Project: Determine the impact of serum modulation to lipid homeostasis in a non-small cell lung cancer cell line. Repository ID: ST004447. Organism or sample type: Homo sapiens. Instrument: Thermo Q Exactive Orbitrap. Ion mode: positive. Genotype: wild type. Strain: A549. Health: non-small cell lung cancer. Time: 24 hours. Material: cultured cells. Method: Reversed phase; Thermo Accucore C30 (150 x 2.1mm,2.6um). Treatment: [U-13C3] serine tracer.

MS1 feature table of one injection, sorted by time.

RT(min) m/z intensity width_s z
29.30 236.113 6.5e5 924 -
29.36 342.107 1.8e5 709 -
29.36 298.082 1.3e5 718 -
29.38 978.941 1.3e5 10 1
29.39 546.528 2.4e5 470 -
29.40 630.622 1.1e5 287 -
29.40 1354.369 9.6e4 45 -
29.41 465.216 1.3e5 654 -
29.42 593.569 1.4e5 302 1
29.42 443.340 1.3e5 793 -
29.42 268.263 8.9e4 406 -
29.42 520.395 8.7e4 73 -
29.43 574.558 1.9e5 369 1
29.43 287.079 1.9e5 636 -
29.43 630.331 1.8e5 183 1
29.43 972.249 1.5e5 406 1
29.43 329.211 1.3e5 504 -
29.46 445.120 3.1e5 934 -
29.46 315.195 2.0e5 661 -
29.47 1044.988 2.0e5 23 1
29.47 498.469 8.3e4 395 -
29.49 477.464 9.8e4 516 -
29.51 1280.351 8.8e4 78 -
29.51 229.001 8.4e4 402 -
29.53 509.475 3.9e5 498 -
29.53 556.405 3.2e5 1055 -
29.53 537.536 1.2e5 458 -
29.56 778.743 2.1e5 9 1
29.56 1122.275 8.9e4 367 -
29.57 518.497 1.4e5 458 -
29.62 357.146 1.3e5 550 -
29.62 610.595 8.9e4 480 -
29.65 292.133 1.6e5 556 -
29.65 297.184 9.9e4 433 -
29.65 658.653 9.7e4 303 -
29.67 1023.926 1.0e5 9 -
29.69 578.437 8.1e4 13 -
29.75 1132.313 8.2e4 185 -
29.79 340.348 8.5e4 323 -
29.82 752.727 5.7e5 9 1
